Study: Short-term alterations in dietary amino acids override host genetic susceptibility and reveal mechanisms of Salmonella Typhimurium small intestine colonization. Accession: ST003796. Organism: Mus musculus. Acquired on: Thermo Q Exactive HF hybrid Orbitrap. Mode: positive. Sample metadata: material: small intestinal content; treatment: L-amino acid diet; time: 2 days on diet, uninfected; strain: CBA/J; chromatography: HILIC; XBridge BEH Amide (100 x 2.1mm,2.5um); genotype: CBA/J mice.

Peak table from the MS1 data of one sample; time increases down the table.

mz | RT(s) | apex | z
714.4257 | 497 | 1.1e6 | 1
425.7665 | 497 | 8.8e5 | 1
431.1191 | 497 | 6.5e5 | -
416.2616 | 497 | 5.8e5 | -
269.1609 | 497 | 3.8e6 | 1
162.0762 | 497 | 3.4e6 | 1
389.2506 | 497 | 1.9e6 | 1
516.3142 | 497 | 1.4e6 | 1
446.2973 | 497 | 7.0e5 | 1
347.1561 | 498 | 6.8e5 | -
434.2398 | 498 | 9.5e5 | -
617.3618 | 498 | 5.9e5 | -
501.3144 | 499 | 1.3e6 | 1
219.1341 | 499 | 8.6e5 | -
544.6592 | 499 | 5.7e5 | 3
612.8566 | 499 | 2.4e6 | 2
851.2175 | 499 | 1.4e6 | 2
850.9667 | 499 | 9.7e5 | 2
416.2867 | 499 | 9.5e5 | 1
414.2710 | 499 | 1.1e6 | 1
445.7822 | 500 | 3.3e6 | 2
177.0871 | 500 | 1.8e6 | -
585.3356 | 500 | 6.8e5 | -
306.1295 | 500 | 9.3e5 | 1
251.0697 | 500 | 7.4e5 | -
458.2972 | 500 | 6.0e5 | -
456.2075 | 501 | 1.3e6 | 1
541.1556 | 501 | 2.0e6 | 1
304.1003 | 501 | 1.5e6 | -
474.2924 | 501 | 1.0e6 | 1
388.2553 | 501 | 9.9e5 | -
373.2557 | 501 | 1.4e6 | 1
710.8621 | 501 | 1.2e6 | 2
410.1647 | 501 | 5.7e5 | -
855.7067 | 501 | 5.4e5 | -
732.3378 | 501 | 1.8e6 | 2
454.2753 | 501 | 1.7e6 | 2
388.1826 | 501 | 1.6e6 | 1
614.3618 | 501 | 1.0e6 | -
390.2135 | 501 | 7.5e5 | 1
586.3381 | 501 | 5.9e5 | 2
402.2711 | 502 | 1.3e6 | -
855.9571 | 502 | 5.9e5 | -
803.3680 | 502 | 5.4e5 | -
402.1878 | 502 | 1.3e6 | -
231.0977 | 502 | 2.4e6 | 1
249.1082 | 502 | 1.4e6 | -
205.0820 | 502 | 1.3e6 | -
613.3429 | 502 | 9.1e5 | 2
383.2037 | 502 | 7.1e5 | -
501.3394 | 503 | 7.8e5 | -
187.0715 | 503 | 7.7e5 | -
371.2401 | 503 | 7.6e5 | 1
340.1980 | 503 | 2.5e6 | 1
277.1031 | 503 | 1.4e6 | -
564.3321 | 503 | 1.3e6 | 2
531.3502 | 503 | 1.1e6 | -
409.2445 | 503 | 8.2e5 | -
539.3553 | 503 | 5.5e5 | 1
428.2868 | 504 | 6.6e5 | 1
320.1452 | 504 | 5.4e5 | -
550.8107 | 504 | 5.3e5 | 2
351.2026 | 504 | 8.0e5 | -
365.2184 | 504 | 5.6e5 | -
360.1499 | 505 | 2.0e6 | -
403.1936 | 505 | 1.1e6 | 1
354.2135 | 505 | 1.5e6 | 1
302.2438 | 505 | 1.0e6 | -
376.1714 | 505 | 7.1e5 | 1
375.2350 | 506 | 1.3e6 | 1
375.2239 | 506 | 3.6e6 | 1
403.2300 | 506 | 1.6e6 | -
558.3611 | 506 | 1.5e6 | 1
515.3301 | 506 | 1.0e6 | 1
360.2433 | 506 | 9.6e5 | -
288.2281 | 506 | 8.8e5 | 1
333.1404 | 506 | 8.4e5 | 1
590.3330 | 506 | 8.7e5 | -
566.3186 | 506 | 6.7e5 | 1
332.1451 | 506 | 5.8e5 | -
218.1137 | 507 | 3.6e6 | -
310.0956 | 507 | 6.7e5 | -
400.7713 | 507 | 2.9e6 | 2
389.2393 | 507 | 2.1e6 | 1
589.3557 | 507 | 1.3e6 | 1
610.7916 | 507 | 1.2e6 | 2
397.2194 | 507 | 1.1e6 | -
374.5793 | 507 | 6.8e5 | 3
70.5281 | 507 | 6.1e5 | -
841.7985 | 507 | 5.8e5 | 3
248.1242 | 507 | 3.2e6 | 1
361.2444 | 507 | 2.3e6 | 1
343.2340 | 507 | 9.9e5 | 1
473.3083 | 507 | 9.7e5 | 1
246.0973 | 507 | 3.0e6 | 1
476.1611 | 507 | 2.4e6 | 1
235.1006 | 507 | 1.2e6 | -
490.1767 | 507 | 7.5e5 | -
258.1687 | 507 | 6.9e5 | 2
842.4671 | 507 | 6.6e5 | -
365.1054 | 507 | 6.5e5 | -
898.7984 | 508 | 6.6e5 | -
331.2339 | 508 | 3.2e6 | 1
561.8668 | 508 | 6.5e5 | -
282.1277 | 508 | 6.3e5 | -
899.1324 | 508 | 5.2e5 | -
560.8637 | 509 | 3.8e6 | 2
715.4096 | 509 | 3.6e6 | 1
204.0980 | 509 | 2.1e6 | 1
641.8686 | 509 | 1.1e6 | 2
825.9619 | 509 | 6.2e5 | 2
70.0288 | 509 | 5.9e5 | -
216.0868 | 509 | 5.6e5 | -
983.1301 | 509 | 5.4e5 | -
89.0431 | 509 | 5.3e5 | -
402.2459 | 509 | 1.8e6 | 1
427.9140 | 509 | 1.3e6 | 3
356.1928 | 509 | 1.2e6 | 1
480.2816 | 509 | 1.1e6 | 3
282.1111 | 509 | 7.2e5 | -
276.1191 | 509 | 1.8e6 | -
416.2615 | 509 | 1.1e6 | -
152.1273 | 509 | 8.4e5 | -
278.1347 | 509 | 7.9e5 | -
287.1350 | 509 | 5.3e5 | -
363.1873 | 509 | 2.5e6 | 1
332.1564 | 509 | 5.2e5 | -
348.1401 | 510 | 2.3e6 | 1
641.3671 | 510 | 1.6e6 | 1
533.3296 | 510 | 8.0e5 | -
74.0964 | 510 | 3.0e6 | -
400.9087 | 510 | 2.9e6 | -
401.2430 | 510 | 6.8e5 | -
322.1608 | 510 | 6.1e5 | -
382.6878 | 510 | 7.8e5 | 2
398.2034 | 511 | 6.9e5 | 1
589.3093 | 511 | 6.2e5 | 1
336.2443 | 511 | 5.3e5 | 2
410.2272 | 511 | 1.0e6 | 2
446.2972 | 512 | 7.2e5 | 1
345.2245 | 512 | 2.2e6 | 1
488.2828 | 512 | 1.2e6 | 1
389.2506 | 512 | 1.1e6 | 1
548.2828 | 512 | 1.0e6 | -
428.7480 | 512 | 5.4e5 | 2
520.8395 | 512 | 9.8e5 | 1
343.2521 | 512 | 5.1e5 | 2
423.2349 | 513 | 7.8e5 | -
305.1455 | 513 | 7.5e5 | -
353.2288 | 513 | 8.9e5 | 2
317.2183 | 513 | 3.5e6 | -
383.2036 | 513 | 8.3e5 | 1
485.2851 | 513 | 6.6e5 | 2
326.1822 | 513 | 8.5e5 | 1
458.2972 | 513 | 6.9e5 | -
521.3412 | 513 | 5.7e5 | 2
486.3035 | 513 | 5.6e5 | -
581.1617 | 514 | 7.5e5 | -
306.1594 | 514 | 3.2e6 | 1
318.2216 | 514 | 5.7e5 | -
384.1877 | 514 | 2.3e6 | -
278.1533 | 514 | 1.6e6 | -
480.8031 | 514 | 1.1e6 | 1
288.2281 | 514 | 8.6e5 | 1
455.2248 | 514 | 5.4e5 | 1
163.0714 | 515 | 1.0e6 | -
464.7502 | 515 | 5.1e5 | -
517.3106 | 515 | 5.7e5 | -
802.4667 | 515 | 1.9e6 | 1
597.7911 | 515 | 7.7e5 | -
446.2721 | 515 | 7.6e5 | 1
604.3665 | 515 | 7.3e5 | 1
490.2873 | 515 | 7.1e5 | 1
428.2616 | 515 | 7.0e5 | -
474.9418 | 515 | 6.1e5 | -
472.2767 | 515 | 5.3e5 | -
585.3297 | 515 | 2.4e6 | 2
877.4412 | 515 | 2.2e6 | 1
464.2484 | 515 | 1.2e6 | -
439.7261 | 516 | 1.9e6 | -
554.3082 | 516 | 8.3e5 | 2
471.2926 | 516 | 7.6e5 | -
259.1402 | 516 | 6.6e5 | -
207.0977 | 516 | 1.5e6 | -
332.2371 | 516 | 5.1e5 | -
401.7371 | 516 | 2.8e6 | 2
408.2241 | 516 | 2.1e6 | 1
513.2944 | 517 | 1.3e6 | 2
446.2609 | 517 | 1.1e6 | 1
912.4511 | 517 | 7.0e5 | 2
730.3841 | 517 | 6.4e5 | 2
797.6873 | 517 | 3.3e6 | 3
670.3774 | 517 | 7.0e5 | 2
168.0768 | 517 | 5.4e5 | -
1028.2629 | 517 | 7.9e5 | 3
170.0925 | 517 | 1.1e6 | -
451.2299 | 517 | 9.3e5 | 1
729.8825 | 517 | 7.3e5 | 1
1029.2659 | 517 | 7.0e5 | -
480.2564 | 517 | 6.2e5 | -
389.2393 | 518 | 2.5e6 | 1
639.3096 | 518 | 5.5e5 | 1
331.1611 | 518 | 6.2e5 | -
893.7026 | 518 | 1.4e6 | 2
488.3079 | 518 | 6.9e5 | 1
893.4518 | 518 | 8.6e5 | -
235.0925 | 518 | 5.6e5 | -
745.4402 | 518 | 5.3e5 | 2
234.1084 | 519 | 2.3e6 | 1
893.9532 | 519 | 1.6e6 | -
894.9958 | 519 | 1.4e6 | 2
418.2658 | 519 | 1.2e6 | 1
894.4542 | 519 | 7.9e5 | -
332.1563 | 519 | 1.2e6 | 1
599.2908 | 519 | 1.1e6 | 2
248.1241 | 519 | 9.9e5 | -
190.0823 | 519 | 6.7e5 | -
375.2350 | 519 | 3.5e6 | 1
440.2261 | 519 | 7.2e5 | -
388.2553 | 520 | 2.3e6 | 1
591.2733 | 520 | 1.0e6 | -
359.2400 | 520 | 8.0e5 | 1
446.2971 | 520 | 6.1e5 | -
374.2397 | 520 | 3.2e6 | 1
361.2443 | 520 | 1.8e6 | 1
573.7946 | 520 | 6.7e5 | -
460.2765 | 520 | 1.4e6 | 1
403.2744 | 520 | 9.2e5 | -
491.2459 | 520 | 6.6e5 | 1
541.7927 | 520 | 6.6e5 | 2
599.8373 | 520 | 5.9e5 | 2
371.2401 | 520 | 5.3e5 | 1
594.8328 | 520 | 5.2e5 | 1
830.4587 | 521 | 1.2e6 | -
788.4773 | 521 | 5.2e5 | 1
402.2459 | 521 | 2.1e6 | 1
349.1903 | 521 | 1.1e6 | -
592.3121 | 521 | 1.9e6 | -
319.1400 | 521 | 1.5e6 | -
340.1978 | 522 | 5.3e5 | -
829.9571 | 522 | 1.6e6 | 1
369.2495 | 522 | 1.0e6 | 1
332.0951 | 522 | 7.8e5 | 1
590.8328 | 522 | 5.9e5 | 2
777.4433 | 522 | 5.7e5 | -
416.2614 | 522 | 2.1e6 | 1
581.3293 | 522 | 1.5e6 | 1
413.2223 | 522 | 1.2e6 | 1
262.1034 | 522 | 1.1e6 | -
543.3248 | 522 | 1.1e6 | -
284.0798 | 522 | 8.6e5 | -
489.2303 | 522 | 6.4e5 | -
611.2963 | 522 | 6.1e5 | 2
272.1660 | 523 | 5.4e5 | -
189.1346 | 523 | 2.0e6 | 1
185.1286 | 523 | 9.8e5 | -
345.2244 | 523 | 3.0e6 | 1
357.2494 | 524 | 2.4e6 | 1
356.1927 | 524 | 2.0e6 | 1
417.2454 | 524 | 1.4e6 | 1
489.7795 | 524 | 9.7e5 | 1
777.6899 | 524 | 8.7e5 | -
432.2816 | 524 | 7.5e5 | -
179.1285 | 524 | 2.2e6 | 2
404.2502 | 524 | 1.1e6 | 1
777.9413 | 524 | 1.3e6 | 2
778.1911 | 524 | 9.9e5 | -
798.7539 | 524 | 5.6e5 | -
377.1963 | 525 | 6.2e5 | -
865.7907 | 525 | 5.6e5 | -
161.1285 | 525 | 3.4e6 | 1
130.0863 | 525 | 9.9e5 | -
188.1394 | 525 | 7.6e5 | -
331.2087 | 525 | 2.5e6 | 1
278.1532 | 525 | 2.0e6 | -
409.2444 | 525 | 1.4e6 | 1
896.4656 | 525 | 9.7e5 | 2
126.0913 | 525 | 9.0e5 | -
866.1251 | 525 | 7.9e5 | 3
335.1745 | 525 | 6.6e5 | -
143.1180 | 525 | 5.9e5 | -
423.2236 | 526 | 7.5e5 | 1
84.0812 | 526 | 5.4e5 | -
74.0964 | 526 | 3.4e6 | -
299.0849 | 526 | 6.4e5 | -
646.3756 | 526 | 1.1e6 | 2
553.1988 | 527 | 1.8e6 | 1
351.1761 | 527 | 1.7e6 | -
695.9261 | 527 | 9.3e5 | 2
499.2986 | 527 | 5.5e5 | -
517.1443 | 527 | 7.6e5 | -
846.3939 | 527 | 5.2e5 | -
566.2568 | 527 | 1.3e6 | 1
484.2514 | 527 | 6.6e5 | -
112.0504 | 527 | 5.9e5 | -
223.1666 | 527 | 5.9e5 | -
276.1190 | 528 | 1.8e6 | -
163.0714 | 528 | 1.1e6 | -
566.7584 | 528 | 8.7e5 | -
84.0448 | 528 | 5.9e5 | -
762.4040 | 528 | 5.3e5 | 2
304.1502 | 528 | 1.5e6 | 1
235.0925 | 528 | 6.4e5 | -
328.1059 | 528 | 2.4e6 | -
326.1822 | 528 | 1.4e6 | 1
692.9022 | 528 | 8.3e5 | 2
664.1435 | 528 | 5.3e5 | 1
204.0980 | 529 | 1.8e6 | 1
347.2288 | 529 | 2.0e6 | 1
895.9490 | 529 | 1.3e6 | -
571.3451 | 529 | 9.2e5 | -
563.8088 | 529 | 5.6e5 | -
205.0820 | 530 | 2.1e6 | 1
361.2443 | 530 | 5.7e5 | -
331.2338 | 530 | 1.7e6 | 1
576.3397 | 530 | 8.7e5 | -
564.3139 | 530 | 3.5e6 | 1
896.4485 | 530 | 1.2e6 | 2
575.8380 | 531 | 1.7e6 | -
414.2709 | 531 | 8.5e5 | -
343.2339 | 531 | 6.0e5 | -
341.6976 | 531 | 5.3e5 | -
249.1081 | 532 | 1.7e6 | -
650.8405 | 532 | 9.1e5 | 2
893.8100 | 532 | 5.7e5 | 3
234.1085 | 532 | 5.4e5 | -
415.1934 | 532 | 5.3e5 | 1
442.1918 | 532 | 2.7e6 | 1
813.1232 | 532 | 7.1e5 | -
812.7888 | 532 | 1.1e6 | 1
659.7033 | 532 | 7.1e5 | -
853.1874 | 532 | 5.9e5 | -
751.9012 | 532 | 5.4e5 | -
852.9366 | 533 | 5.1e5 | 2
556.2362 | 533 | 2.1e6 | 1
490.2872 | 533 | 6.7e5 | 1
158.1653 | 533 | 5.7e5 | -
347.1560 | 533 | 1.6e6 | 1
812.4540 | 533 | 9.4e5 | 1
275.1349 | 533 | 2.2e6 | 1
389.2394 | 534 | 2.0e6 | 1
910.4720 | 534 | 7.7e5 | -
659.3692 | 534 | 6.5e5 | 1
379.2007 | 534 | 5.3e5 | -
524.3192 | 534 | 5.2e5 | 2
513.7770 | 534 | 8.3e5 | -
493.2770 | 534 | 8.0e5 | 1
306.1295 | 534 | 6.2e5 | -
279.1977 | 534 | 6.0e5 | -
472.2878 | 534 | 1.3e6 | -
310.1759 | 534 | 3.3e6 | 1
457.2404 | 534 | 1.2e6 | 1
827.4621 | 534 | 7.1e5 | 1
349.1903 | 535 | 1.6e6 | -
383.2036 | 535 | 7.5e5 | -
909.9703 | 535 | 6.8e5 | 1
400.7404 | 535 | 6.3e5 | 2
414.2346 | 535 | 5.6e5 | 2
557.1505 | 535 | 5.8e5 | 1
253.1295 | 536 | 1.6e6 | -
729.4253 | 536 | 7.5e5 | 1
663.3112 | 537 | 3.8e6 | 2
375.2350 | 537 | 1.9e6 | 1
816.4574 | 537 | 1.4e6 | 1
266.1605 | 537 | 6.5e5 | -
334.1244 | 537 | 5.9e5 | -
485.2355 | 537 | 5.6e5 | -
662.3795 | 537 | 5.3e5 | -
531.2890 | 537 | 2.0e6 | 1
417.2709 | 537 | 1.1e6 | 1
72.0808 | 537 | 7.4e5 | -
518.2824 | 537 | 6.0e5 | 1
487.3239 | 537 | 5.4e5 | 1
161.1285 | 537 | 3.5e6 | 1
408.2089 | 537 | 7.0e5 | -
656.8281 | 538 | 1.2e6 | 2
389.1666 | 538 | 7.2e5 | 1
586.8536 | 538 | 6.3e5 | -
476.2717 | 538 | 3.3e6 | 1
247.1402 | 538 | 6.1e5 | -
389.6901 | 538 | 2.0e6 | 2
331.2088 | 538 | 1.3e6 | -
566.7672 | 538 | 5.8e5 | -
445.2770 | 538 | 9.6e5 | 1
417.2456 | 538 | 7.8e5 | 1
519.3139 | 539 | 1.2e6 | 1
706.3551 | 539 | 9.5e5 | 1
342.1395 | 539 | 2.1e6 | -
754.4019 | 539 | 7.0e5 | -
540.2672 | 539 | 6.8e5 | -
746.4407 | 539 | 6.5e5 | 1
416.2615 | 539 | 9.7e5 | -
778.3726 | 539 | 8.5e5 | 1
691.3791 | 539 | 7.2e5 | 2
754.7364 | 540 | 8.2e5 | 3
468.7761 | 540 | 7.4e5 | 2
549.2742 | 540 | 7.7e5 | -
290.2074 | 540 | 6.7e5 | 1
574.8122 | 540 | 6.6e5 | 2
896.9901 | 540 | 5.3e5 | 2
